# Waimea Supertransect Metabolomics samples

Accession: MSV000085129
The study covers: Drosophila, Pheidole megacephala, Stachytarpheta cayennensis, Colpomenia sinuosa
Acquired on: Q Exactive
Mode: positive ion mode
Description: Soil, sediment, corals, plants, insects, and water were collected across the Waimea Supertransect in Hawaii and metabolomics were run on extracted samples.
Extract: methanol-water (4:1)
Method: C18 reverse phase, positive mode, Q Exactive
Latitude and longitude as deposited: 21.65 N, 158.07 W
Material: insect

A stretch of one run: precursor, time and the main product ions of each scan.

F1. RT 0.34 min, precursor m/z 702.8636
90.9773[43]
158.9643[52]
226.9518[100]
294.9389[4]
362.9266[17]
430.9159[5]

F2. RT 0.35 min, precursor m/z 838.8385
90.9773[31]
158.9643[46]
226.9519[100]
294.9390[4]
362.9266[23]
430.9136[17]

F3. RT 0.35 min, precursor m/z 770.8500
90.9772[36]
158.9643[46]
226.9517[100]
294.9404[3]
362.9266[19]
430.9131[9]

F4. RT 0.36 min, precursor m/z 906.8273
90.9773[32]
158.9643[46]
226.9517[100]
294.9405[3]
362.9270[21]
430.9145[17]
498.9003[2]

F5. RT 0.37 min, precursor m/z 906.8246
90.9772[33]
158.9643[47]
226.9518[100]
294.9403[3]
362.9266[24]
430.9141[18]
498.8959[3]

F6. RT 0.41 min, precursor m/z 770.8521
90.9773[38]
158.9643[48]
226.9517[100]
294.9391[3]
362.9268[19]
430.9140[9]

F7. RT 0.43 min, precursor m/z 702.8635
90.9773[41]
158.9643[51]
226.9517[100]
294.9390[5]
362.9268[17]
430.9155[4]

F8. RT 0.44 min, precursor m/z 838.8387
90.9773[31]
158.9643[44]
226.9518[100]
294.9380[4]
362.9266[20]
430.9140[18]

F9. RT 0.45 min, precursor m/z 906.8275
90.9772[33]
158.9644[44]
226.9517[100]
294.9390[3]
362.9265[20]
430.9152[18]
498.9002[3]

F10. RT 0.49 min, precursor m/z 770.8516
90.9773[34]
158.9643[45]
226.9518[100]
294.9392[4]
362.9265[18]
430.9141[8]

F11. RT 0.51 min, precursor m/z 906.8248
90.9772[31]
158.9643[46]
226.9517[100]
294.9411[2]
362.9265[21]
430.9141[16]

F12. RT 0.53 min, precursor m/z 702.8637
90.9773[39]
158.9643[52]
226.9518[100]
294.9395[5]
362.9268[17]
430.9145[5]

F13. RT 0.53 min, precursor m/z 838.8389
90.9773[33]
158.9643[46]
226.9517[100]
294.9401[3]
362.9270[25]
430.9137[16]

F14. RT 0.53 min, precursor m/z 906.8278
90.9773[24]
158.9642[41]
226.9518[100]
294.9376[2]
362.9266[21]
430.9146[16]
498.9013[3]

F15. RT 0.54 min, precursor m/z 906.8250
90.9773[32]
158.9643[44]
226.9518[100]
362.9272[22]
430.9153[19]
498.9012[3]

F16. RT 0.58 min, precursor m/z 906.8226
90.9773[29]
158.9642[38]
226.9517[100]
294.9409[3]
362.9260[19]
430.9132[17]
498.9033[3]
639.0146[2]
787.3333[2]

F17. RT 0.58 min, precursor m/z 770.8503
90.9772[35]
158.9642[41]
226.9516[100]
294.9379[4]
362.9265[17]
430.9143[9]

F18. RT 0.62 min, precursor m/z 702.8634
90.9773[37]
158.9643[47]
226.9518[100]
294.9390[5]
362.9269[17]
430.9180[4]

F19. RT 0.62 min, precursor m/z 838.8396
90.9772[30]
158.9641[47]
226.9515[100]
294.9387[5]
362.9263[19]
430.9139[18]

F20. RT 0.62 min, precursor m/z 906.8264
90.9774[22]
91.9527[4]
158.9644[45]
226.9517[100]
226.9729[7]
315.2481[5]
362.9267[21]
393.4137[5]
420.3328[4]
430.9163[22]

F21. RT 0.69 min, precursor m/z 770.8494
90.9772[38]
158.9642[49]
226.9515[100]
294.9388[4]
362.9263[18]
430.9138[9]

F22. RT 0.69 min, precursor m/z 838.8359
90.9772[35]
158.9642[47]
226.9516[100]
294.9388[4]
362.9264[22]
430.9140[16]

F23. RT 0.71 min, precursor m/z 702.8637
90.9773[39]
158.9643[50]
226.9517[100]
294.9391[4]
362.9266[17]
430.9142[4]

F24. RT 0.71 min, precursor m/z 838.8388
90.9772[33]
158.9642[45]
226.9517[100]
294.9391[4]
362.9266[23]
430.9141[17]

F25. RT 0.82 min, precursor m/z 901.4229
118.9720[5]
281.1126[40]
307.1283[13]
333.1440[100]
591.2671[5]
901.4188[3]

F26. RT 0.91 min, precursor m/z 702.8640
90.9773[39]
158.9643[49]
226.9517[100]
294.9397[4]
362.9265[17]
430.9151[4]

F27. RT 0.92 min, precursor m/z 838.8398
90.9772[31]
158.9642[41]
226.9516[100]
294.9393[5]
362.9268[25]
430.9136[18]

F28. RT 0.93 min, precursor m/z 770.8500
90.9773[34]
158.9643[51]
226.9517[100]
362.9268[20]
430.9146[10]

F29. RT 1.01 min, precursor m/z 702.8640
90.9773[35]
158.9642[47]
226.9517[100]
294.9382[5]
362.9268[16]
430.9124[5]

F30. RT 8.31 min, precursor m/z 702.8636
90.9773[34]
122.1115[2]
158.9643[49]
226.9518[100]
250.7288[2]
294.9405[6]
362.9266[17]
430.9125[4]

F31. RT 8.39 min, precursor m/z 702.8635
90.9772[36]
158.9642[54]
226.9516[100]
294.9404[3]
362.9265[17]
430.9174[4]

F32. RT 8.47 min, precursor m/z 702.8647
90.9772[43]
158.9642[45]
226.9517[100]
294.9390[4]
309.7252[2]
362.9261[16]
430.9138[4]

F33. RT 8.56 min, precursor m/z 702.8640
90.9772[35]
158.9642[46]
226.9515[100]
294.9411[5]
362.9262[17]
430.9182[3]

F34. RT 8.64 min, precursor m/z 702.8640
90.9772[37]
158.9642[50]
226.9516[100]
294.9396[5]
362.9269[17]
430.9143[5]
485.9875[2]

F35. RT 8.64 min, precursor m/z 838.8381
90.9772[34]
158.9642[42]
193.8786[3]
226.9516[100]
294.9380[4]
309.7449[3]
362.9267[22]
430.9139[18]

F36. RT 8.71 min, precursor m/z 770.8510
88.0747[2]
90.9772[34]
158.9641[45]
226.9290[5]
226.9515[100]
266.2126[3]
362.9266[19]
430.9157[8]
447.5270[3]
507.5774[3]
584.6911[2]
704.4484[3]

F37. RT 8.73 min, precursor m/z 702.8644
90.9772[39]
158.9642[51]
226.9516[100]
294.9411[5]
362.9261[18]
430.9170[5]

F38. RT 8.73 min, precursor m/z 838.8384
90.9771[30]
158.9643[40]
226.9516[100]
294.9391[6]
353.8249[2]
362.9272[23]
430.9144[16]
434.7265[2]
539.4879[2]
590.8700[3]
626.6888[2]
722.1102[3]

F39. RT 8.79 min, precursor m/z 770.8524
90.9773[39]
117.0454[2]
158.9643[53]
226.9289[5]
226.9517[100]
309.7295[3]
337.2222[3]
352.6971[2]
362.9262[22]
430.9144[8]
486.7280[2]
634.8256[3]

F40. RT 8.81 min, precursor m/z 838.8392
90.9772[32]
102.0584[2]
105.9439[2]
106.8765[2]
158.9642[49]
182.9019[2]
226.9516[100]
294.9389[3]
309.7050[3]
362.9266[22]
430.9148[19]
621.4183[2]

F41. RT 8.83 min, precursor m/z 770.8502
90.9772[34]
156.8757[2]
158.9642[49]
226.9517[100]
294.9384[4]
309.7122[3]
309.7437[3]
362.9263[20]
430.9143[9]
624.9469[2]

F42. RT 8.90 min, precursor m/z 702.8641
90.9773[35]
158.9643[46]
226.9517[100]
294.9386[4]
362.9274[16]
430.9124[5]

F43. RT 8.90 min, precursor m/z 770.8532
90.9772[39]
158.9642[43]
226.9517[100]
294.9389[4]
309.7239[2]
329.7269[2]
362.9264[18]
420.6548[3]
430.9149[6]

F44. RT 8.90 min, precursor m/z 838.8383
90.9772[27]
158.9642[40]
226.9517[100]
294.9391[5]
309.6885[2]
309.7196[3]
362.9264[24]
430.9142[18]
532.9434[2]
634.1573[2]

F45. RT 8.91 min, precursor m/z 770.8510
90.9773[37]
158.9642[47]
226.9517[100]
229.8745[2]
243.9157[3]
294.9414[2]
309.7247[3]
362.9261[18]
430.9153[8]
531.8882[3]
712.0990[2]

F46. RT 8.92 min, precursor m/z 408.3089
81.0192[81]
94.0270[29]
108.0424[10]
122.0577[8]
136.0734[9]
137.0810[3]
150.0888[12]
164.1044[21]
178.1205[14]
192.1361[11]
206.1154[4]
206.1517[14]
220.1667[4]
221.1749[25]
236.1628[7]
246.1000[3]
248.1627[6]
250.1778[100]
266.1732[33]
309.6989[3]
309.7294[4]
406.2926[3]

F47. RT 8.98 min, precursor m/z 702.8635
90.9773[40]
158.9643[52]
226.9517[100]
294.9390[6]
362.9265[16]
430.9135[4]

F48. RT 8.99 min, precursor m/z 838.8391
90.9772[31]
158.9641[44]
226.9516[100]
294.9393[5]
309.6994[2]
362.9260[26]
430.9151[18]
590.7068[2]

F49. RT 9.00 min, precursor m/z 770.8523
90.9773[36]
91.9525[3]
158.9643[46]
226.9518[100]
294.9382[5]
362.9265[18]
430.9132[9]
442.2866[2]
702.1443[2]

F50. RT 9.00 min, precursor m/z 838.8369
90.9773[32]
158.9643[43]
226.9517[100]
294.9395[5]
309.6873[2]
309.7177[3]
362.9267[21]
430.9142[19]

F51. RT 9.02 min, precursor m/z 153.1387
79.9974[1]
88.0047[1]
89.0026[10]
98.0078[2]
100.0146[1]
101.0118[1]
112.0183[2]
117.9600[4]
118.9679[1]
135.9706[2]
140.9756[1]
153.1388[100]
